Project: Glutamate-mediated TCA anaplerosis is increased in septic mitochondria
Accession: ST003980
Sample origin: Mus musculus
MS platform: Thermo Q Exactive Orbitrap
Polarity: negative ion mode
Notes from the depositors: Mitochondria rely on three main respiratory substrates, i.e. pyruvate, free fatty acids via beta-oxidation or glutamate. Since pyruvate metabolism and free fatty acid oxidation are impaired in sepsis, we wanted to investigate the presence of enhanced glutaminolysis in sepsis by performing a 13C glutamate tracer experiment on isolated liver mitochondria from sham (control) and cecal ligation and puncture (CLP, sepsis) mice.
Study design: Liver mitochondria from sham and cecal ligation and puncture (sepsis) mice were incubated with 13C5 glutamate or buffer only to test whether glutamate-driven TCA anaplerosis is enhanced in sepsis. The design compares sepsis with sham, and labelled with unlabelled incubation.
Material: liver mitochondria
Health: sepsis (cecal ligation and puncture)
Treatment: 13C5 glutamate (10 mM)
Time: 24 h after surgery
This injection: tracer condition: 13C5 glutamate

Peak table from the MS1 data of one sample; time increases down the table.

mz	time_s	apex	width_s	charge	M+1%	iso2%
150.002	1874	2.2e5	9	-	-	-
213.187	1875	2.7e6	8	1	14	-
367.232	1875	4.5e5	15	1	24	-
220.148	1875	4.4e5	8	1	15	-
270.253	1875	2.9e5	21	-	-	-
617.392	1875	2.5e5	6	1	34	-
321.244	1876	1.1e6	6	1	18	-
526.461	1876	5.9e5	16	-	-	-
417.212	1876	5.5e5	16	-	-	-
436.285	1876	5.3e5	55	-	-	-
661.418	1876	3.5e5	6	1	34	-
301.167	1876	3.5e5	5	1	17	-
346.287	1876	2.4e5	38	-	-	-
705.443	1877	3.2e5	6	1	38	-
331.268	1878	1.5e6	44	1	19	-
749.469	1878	2.4e5	7	1	31	-
316.148	1879	2.9e5	11	1	24	-
417.335	1879	8.5e5	9	1	24	-
295.229	1879	5.9e5	7	1	20	-
346.251	1880	2.9e5	6	1	19	-
415.355	1881	2.3e6	8	1	26	3
299.271	1881	2.4e5	11	-	-	-
225.198	1882	2.3e5	11	-	-	-
535.306	1882	1.9e6	5	1	32	5
374.282	1882	3.4e5	15	1	26	-
301.161	1885	1.5e6	6	1	23	-
341.271	1885	2.3e5	6	-	-	-
331.265	1885	3.3e6	10	1	25	-
440.351	1885	3.3e5	7	1	28	-
498.264	1887	3.8e6	18	1	28	4
474.264	1888	2.1e6	20	1	25	4
321.211	1888	5.2e5	6	1	20	-
248.203	1888	3.0e5	6	-	-	-
379.248	1889	2.3e5	7	-	-	-
353.216	1890	4.6e5	8	1	23	-
311.260	1890	2.6e5	8	-	-	-
385.261	1891	2.7e5	5	-	-	-
345.284	1891	1.6e6	83	1	21	-
446.293	1891	7.8e5	6	1	27	-
522.264	1892	5.9e5	16	-	-	-
487.413	1892	3.0e5	8	1	35	-
251.202	1893	4.8e6	2	-	-	-
425.376	1893	1.5e6	7	1	26	-
600.332	1893	1.4e6	22	1	32	-
400.287	1894	3.0e5	7	1	27	-
253.209	1894	2.2e5	3	-	-	-
485.434	1895	3.3e5	8	1	30	-
333.206	1896	6.8e5	6	1	20	-
502.296	1896	2.3e5	25	1	28	-
576.332	1896	2.8e6	25	-	-	-
496.414	1896	3.1e5	6	1	26	-
346.287	1896	2.9e5	39	-	-	-
583.478	1896	2.8e5	6	-	-	-
577.336	1899	8.6e5	28	-	-	-
371.318	1899	4.1e5	6	1	24	-
509.395	1902	6.9e5	5	1	26	-
212.166	1902	5.7e5	8	1	17	-
266.213	1902	3.4e5	8	1	21	-
313.239	1902	2.4e5	5	-	-	-
254.250	1902	4.5e6	4	1	16	1
269.249	1902	3.1e6	4	-	-	-
125.097	1902	8.4e5	7	1	9	-
759.664	1902	7.2e5	7	1	42	12
773.679	1902	4.0e5	8	1	49	-
873.748	1903	6.1e5	8	1	54	19
415.319	1903	2.8e5	36	1	23	-
450.264	1904	6.5e5	27	-	-	-
299.260	1904	3.2e5	7	1	22	-
417.335	1905	4.5e5	9	1	27	-
283.276	1906	1.4e6	7	1	17	-
441.324	1906	2.4e5	11	-	-	-
494.434	1907	3.3e5	7	-	-	-
554.456	1907	5.4e5	7	1	39	-
269.249	1908	4.1e6	7	1	18	-
441.205	1908	2.8e5	5	1	28	-
355.297	1908	1.4e6	29	-	-	-
385.261	1908	4.2e5	6	1	29	-
239.202	1910	9.9e5	13	1	16	-
253.366	1912	1.1e6	2	-	-	-
568.544	1912	4.5e5	10	-	-	-
255.375	1912	2.4e6	2	-	-	-
240.234	1912	1.9e6	6	1	18	-
331.268	1912	1.4e6	42	1	19	-
356.301	1912	3.2e5	28	-	-	-
495.380	1912	3.1e5	6	1	28	-
347.260	1912	2.9e5	6	1	26	-
309.187	1913	6.9e5	8	1	27	-
371.329	1913	4.7e5	8	1	24	-
745.649	1913	4.5e5	6	1	57	-
859.733	1913	3.5e5	8	1	64	22
223.029	1914	6.8e5	8	-	-	-
553.336	1914	5.8e5	24	1	15	-
338.271	1914	2.4e5	6	-	-	-
336.375	1914	1.4e6	5	1	17	-
415.355	1914	5.1e5	6	1	27	-
239.060	1914	4.5e5	8	-	-	-
277.218	1915	4.2e5	7	1	19	-
586.647	1915	3.5e5	6	1	35	-
335.369	1915	2.9e5	6	-	-	-
700.732	1915	2.4e5	6	1	41	-
323.260	1915	2.8e5	9	-	-	-
252.359	1916	1.5e6	6	-	-	-
256.376	1916	2.6e5	7	-	-	-
816.574	1917	3.8e6	200	-	-	-
552.332	1917	2.0e6	25	-	-	-
840.573	1917	1.4e6	198	1	50	-
842.589	1917	1.4e6	205	-	-	-
864.572	1917	3.3e5	186	-	-	-
485.434	1917	2.2e5	9	1	31	-
681.324	1917	2.2e5	5	-	-	-
283.276	1918	1.6e6	7	-	-	-
818.590	1919	2.0e6	210	-	-	-
814.558	1919	3.4e5	101	-	-	-
817.577	1921	1.8e6	214	-	-	-
867.592	1921	2.6e5	96	-	-	-
228.206	1921	3.5e6	2	-	-	-
469.439	1921	1.3e6	10	1	29	-
241.218	1921	1.1e6	12	1	16	-
819.593	1922	1.0e6	199	1	29	7
559.478	1922	2.4e5	6	-	-	-
824.578	1923	8.4e5	151	-	-	-
843.592	1923	6.9e5	207	-	-	-
761.580	1923	1.9e6	180	-	-	-
309.206	1923	1.5e6	6	1	18	-
788.544	1923	2.9e5	134	-	-	-
673.563	1923	2.5e5	7	1	55	-
524.300	1924	2.1e6	7	1	27	5
537.321	1925	2.4e5	6	-	-	-
212.072	1925	2.4e5	14	-	-	-
500.258	1926	2.9e5	5	1	30	-
325.218	1926	3.0e6	6	1	25	4
607.286	1926	2.3e5	9	-	-	-
448.319	1927	1.1e6	6	-	-	-
511.306	1927	3.3e5	6	1	28	-
345.243	1927	2.2e5	5	-	-	-
388.298	1927	3.8e6	6	1	23	3
339.302	1928	6.6e5	10	1	27	-
606.283	1928	6.2e5	10	-	-	-
469.403	1928	5.8e5	6	1	34	-
415.355	1929	1.1e6	11	1	28	-
449.323	1929	3.6e5	7	-	-	-
500.295	1929	2.9e5	13	1	34	-
1025.554	1929	9.2e5	9	1	58	20
327.234	1929	8.5e5	28	-	-	-
977.556	1929	5.0e5	10	1	54	20
1049.553	1929	4.1e5	9	-	-	-
411.276	1930	3.0e6	6	1	27	3
303.234	1930	1.4e6	27	-	-	-
1001.555	1930	9.7e5	9	1	56	18
582.283	1930	8.2e5	10	1	34	-
558.283	1930	3.0e5	11	-	-	-
489.279	1930	6.0e5	5	1	32	-
297.281	1930	3.4e5	23	-	-	-
435.276	1931	4.6e5	5	-	-	-
528.476	1931	3.2e5	10	1	46	-
383.221	1931	2.6e5	5	-	-	-
844.582	1932	2.8e5	12	-	-	-
747.579	1932	2.6e5	5	-	-	-
110.976	1933	1.6e6	10	-	-	-
500.262	1933	4.9e5	11	-	-	-
457.402	1934	1.1e6	7	1	30	-
459.329	1934	2.3e5	18	-	-	-
1043.601	1934	1.6e6	20	1	61	-
1019.601	1934	1.4e6	23	-	-	-
355.297	1934	1.1e6	12	-	-	-
684.349	1934	2.4e5	27	-	-	-
612.332	1935	4.1e5	30	-	-	-
1021.608	1935	3.3e5	14	-	-	-
304.237	1935	3.2e5	21	-	-	-
555.443	1935	2.4e5	6	1	58	-
820.547	1935	4.5e5	9	1	59	-
723.578	1935	3.2e5	9	1	60	-
529.315	1936	3.8e5	28	-	-	-
473.284	1937	3.2e6	6	1	31	5
578.322	1937	3.1e5	7	-	-	-
844.547	1937	3.1e5	9	1	53	-
552.311	1937	1.1e6	28	-	-	-
796.547	1937	8.7e5	10	1	56	12
359.221	1937	4.3e5	7	-	-	-
1045.607	1937	3.4e5	15	-	-	-
1020.605	1938	8.5e5	22	-	-	-
297.244	1938	4.6e5	9	1	28	-
356.301	1938	2.5e5	11	-	-	-
588.332	1938	3.9e5	27	1	32	-
500.264	1938	3.0e5	10	-	-	-
125.097	1939	5.5e5	7	-	-	-
604.354	1939	1.4e6	27	1	17	-
873.747	1939	3.3e5	9	1	65	26
476.263	1939	2.3e5	22	-	-	-
995.602	1940	9.0e5	23	1	49	15
524.261	1940	2.6e5	21	-	-	-
528.311	1941	1.2e6	29	-	-	-
887.561	1941	3.2e5	44	-	-	-
254.250	1941	3.1e6	8	1	23	-
708.349	1941	2.2e5	43	-	-	-
553.314	1942	3.3e5	28	-	-	-
265.218	1942	1.0e6	7	1	16	-
383.176	1943	9.8e5	7	1	8	-
323.154	1943	4.7e5	9	1	15	-
500.299	1943	3.3e5	14	-	-	-
581.356	1944	7.6e5	36	-	-	-
565.336	1945	3.8e5	39	-	-	-
504.304	1945	3.0e5	5	-	-	-
506.318	1946	2.7e5	22	-	-	-
893.151	1947	2.9e5	83	-	-	-
387.276	1948	3.6e6	6	1	23	3
578.323	1948	4.3e5	6	-	-	-
489.279	1948	3.0e5	5	1	29	-
578.372	1949	5.3e5	33	1	27	-
580.354	1949	5.0e6	37	-	-	-
171.103	1949	5.5e5	10	-	-	-
487.413	1949	3.8e5	8	1	31	-
564.332	1950	1.2e6	37	-	-	-
299.260	1950	1.2e6	9	-	-	-
367.359	1950	4.2e5	58	-	-	-
435.277	1950	2.8e5	7	-	-	-
606.378	1950	2.7e5	40	-	-	-
594.343	1950	2.5e5	35	-	-	-
554.303	1950	3.7e5	48	-	-	-
411.276	1951	6.5e5	12	1	29	-
500.261	1951	2.4e5	12	-	-	-
578.367	1952	3.9e5	7	-	-	-
481.334	1952	3.8e5	7	1	30	-
300.263	1952	2.3e5	9	-	-	-
581.480	1953	5.7e5	5	1	40	-
862.593	1953	3.2e5	80	-	-	-
773.551	1953	8.8e5	9	1	20	-
796.548	1954	5.3e5	11	-	-	-
336.225	1954	2.9e5	10	-	-	-
507.444	1954	1.4e6	8	1	35	7
585.493	1954	6.5e5	11	-	-	-
772.548	1955	1.7e6	9	-	-	-
578.323	1956	3.6e5	3	-	-	-
820.547	1956	4.9e5	9	1	60	-
475.345	1956	2.4e5	7	1	36	-
469.403	1956	2.2e5	6	1	31	-
253.213	1957	9.2e5	6	-	-	-
413.376	1957	2.4e5	10	-	-	-
335.221	1957	1.6e6	10	-	-	-
599.509	1957	6.1e5	11	1	37	-
797.551	1957	2.5e5	11	-	-	-
699.578	1958	1.1e6	10	1	49	12
586.497	1958	3.0e5	11	-	-	-
651.605	1958	2.2e5	6	-	-	-
863.562	1958	2.4e5	37	-	-	-
457.402	1960	1.0e6	8	1	31	-
253.227	1960	4.7e5	11	-	-	-
844.582	1961	3.0e5	24	-	-	-
660.350	1963	8.4e5	36	-	-	-
346.287	1964	3.1e5	6	-	-	-
241.218	1964	3.4e6	10	1	17	-
355.297	1965	6.1e5	12	-	-	-
661.353	1965	2.7e5	36	-	-	-
445.355	1965	1.5e6	18	1	22	4
295.265	1966	6.5e5	14	1	22	-
505.376	1967	5.2e6	55	1	26	6
159.103	1967	3.7e6	39	-	-	-
345.284	1967	1.8e6	16	1	17	4
210.151	1967	1.7e6	97	-	-	-
205.160	1967	1.7e6	33	-	-	-
463.329	1967	4.9e5	145	-	-	-
605.465	1967	2.8e5	17	-	-	-
332.272	1967	2.5e5	13	-	-	-
529.464	1968	5.9e5	24	-	-	-
331.268	1969	1.4e6	14	-	-	-
156.103	1969	6.8e5	16	-	-	-
697.439	1969	2.6e5	33	-	-	-
530.467	1969	2.5e5	26	-	-	-
346.287	1970	3.0e5	3	-	-	-
402.314	1971	1.4e6	6	1	26	-
369.277	1971	6.0e5	7	1	21	-
462.335	1971	4.7e5	5	1	33	-
604.463	1971	2.4e5	12	-	-	-
730.552	1973	3.3e5	5	1	34	-
895.564	1973	4.5e5	7	1	46	-
487.344	1973	2.8e5	10	-	-	-
409.237	1974	4.2e6	10	1	25	-
673.524	1974	1.1e6	11	-	-	-
363.210	1974	1.1e6	8	1	28	30
229.197	1974	2.4e5	6	-	-	-
846.562	1975	4.4e6	7	1	49	14
283.244	1975	3.6e6	7	1	22	-
677.455	1975	1.8e6	7	1	51	15
659.508	1975	1.7e6	11	1	46	13
773.592	1975	1.6e6	10	1	56	23
72.833	1975	1.0e6	6	-	-	-
870.561	1975	6.3e5	7	1	62	20
72.832	1975	5.4e5	6	-	-	-
72.945	1975	4.3e5	6	-	-	-
328.247	1975	4.3e5	9	-	-	-
412.212	1975	3.2e5	10	-	-	-
325.517	1975	3.2e5	5	-	-	-
894.561	1975	8.7e5	7	-	-	-
81.810	1975	6.6e5	7	-	-	-
325.276	1975	3.5e5	7	-	-	-
328.964	1975	3.0e5	5	-	-	-
491.240	1975	2.6e5	11	1	35	-
395.222	1975	2.5e5	9	-	-	-
1029.791	1975	2.2e5	7	1	61	-
72.944	1975	2.2e5	6	-	-	-
325.514	1976	2.5e5	6	-	-	-
387.276	1977	2.5e6	13	1	25	4
655.495	1977	6.5e5	6	1	40	11
674.527	1977	5.3e5	11	-	-	-
283.236	1977	2.5e5	9	-	-	-
327.246	1979	1.4e6	11	1	9	-
330.244	1979	3.7e5	3	-	-	-
357.281	1980	1.0e6	12	-	-	-
487.413	1980	4.8e5	10	-	-	-
763.586	1980	2.3e5	168	-	-	-
358.284	1981	2.9e5	13	-	-	-
323.221	1982	3.4e5	7	1	27	-
526.295	1983	3.0e6	46	-	-	-
820.519	1983	1.1e6	24	1	29	-
297.281	1983	7.9e5	12	1	22	-
346.287	1984	2.9e5	7	-	-	-
819.515	1985	2.1e6	23	-	-	-
457.402	1985	5.9e5	7	-	-	-
311.296	1986	1.3e6	17	1	24	-
729.509	1986	2.4e5	4	1	47	-
309.223	1987	1.1e6	6	1	24	-
415.250	1987	7.5e5	6	1	29	-
493.282	1987	2.7e5	6	1	40	-
401.271	1988	2.5e5	6	-	-	-
306.243	1988	2.5e5	3	-	-	-
437.248	1988	1.1e6	7	1	33	34
631.474	1988	3.6e5	5	1	48	-
413.376	1988	2.4e5	10	-	-	-
749.593	1989	1.9e6	9	1	50	14
649.524	1989	1.0e6	10	-	-	-
396.219	1989	5.3e5	12	1	26	-
304.227	1989	4.9e5	6	-	-	-
870.561	1989	4.2e5	7	1	56	-
868.604	1989	3.8e5	97	-	-	-
447.276	1989	3.7e5	6	1	30	-
339.210	1989	2.7e5	6	-	-	-
753.506	1989	2.5e5	79	-	-	-
822.563	1990	3.0e6	9	1	48	-
301.218	1990	4.3e5	10	1	31	65
467.241	1990	3.2e5	9	1	24	-
371.221	1990	2.8e5	7	1	35	-
385.237	1990	4.7e6	8	1	23	-
635.508	1990	1.7e6	9	-	-	-
75.810	1990	5.6e5	7	-	-	-
301.701	1990	2.8e5	5	-	-	-
304.778	1990	2.6e5	7	-	-	-
629.456	1991	1.7e6	7	1	46	9
259.244	1991	6.6e5	9	1	25	-
650.527	1991	4.6e5	9	1	35	-
748.528	1991	3.5e5	50	-	-	-
894.152	1991	2.5e5	55	-	-	-
681.510	1991	3.6e6	9	1	48	11
285.223	1991	7.9e5	7	1	25	-
304.246	1991	3.8e5	7	-	-	-
800.579	1991	2.9e5	163	-	-	-
357.206	1991	2.9e5	7	-	-	-
110.976	1992	3.5e6	21	-	-	-
306.244	1992	4.6e5	6	-	-	-
838.557	1992	4.3e5	157	1	59	-
513.381	1992	3.5e5	6	-	-	-
389.247	1992	5.1e6	11	1	30	33
399.276	1992	2.3e6	6	1	22	-
628.363	1992	1.2e6	50	1	38	9
73.059	1992	1.0e6	6	-	-	-
527.299	1992	9.3e5	45	-	-	-
636.511	1992	6.9e5	9	1	27	-
73.059	1992	5.6e5	6	-	-	-
73.171	1992	4.2e5	6	-	-	-
707.547	1992	3.8e5	7	1	51	-
742.539	1992	3.3e5	91	1	45	-
388.211	1992	2.8e5	10	-	-	-
386.268	1992	2.7e5	6	-	-	-
654.410	1992	2.5e5	13	-	-	-
504.302	1992	2.5e5	6	-	-	-
353.270	1992	2.4e5	6	-	-	-
457.318	1993	2.3e5	13	-	-	-
637.542	1993	2.2e5	6	-	-	-
694.482	1994	5.5e5	26	-	-	-
866.588	1994	5.0e5	196	-	-	-
441.323	1994	4.7e5	6	-	-	-
609.511	1994	2.9e5	5	-	-	-
787.530	1994	2.8e5	52	-	-	-
738.507	1994	2.7e5	33	-	-	-
722.512	1994	2.6e6	97	1	47	10
764.522	1995	4.4e5	89	-	-	-
792.574	1995	2.4e5	100	-	-	-
502.295	1995	3.2e6	26	1	30	-
95.952	1995	3.1e5	15	-	-	-
869.607	1995	2.5e5	63	-	-	-
306.244	1995	2.4e5	4	-	-	-
605.456	1996	1.3e6	5	1	40	-
72.717	1996	2.8e5	6	-	-	-
849.580	1996	2.5e5	9	-	-	-
583.474	1997	3.5e6	6	1	41	10
846.562	1997	6.9e5	10	-	-	-
70.392	1997	5.6e5	7	-	-	-
279.187	1997	3.3e5	5	-	-	-
481.332	1997	3.2e5	10	-	-	-
279.204	1997	2.9e5	7	-	-	-
279.279	1997	2.8e5	5	-	-	-
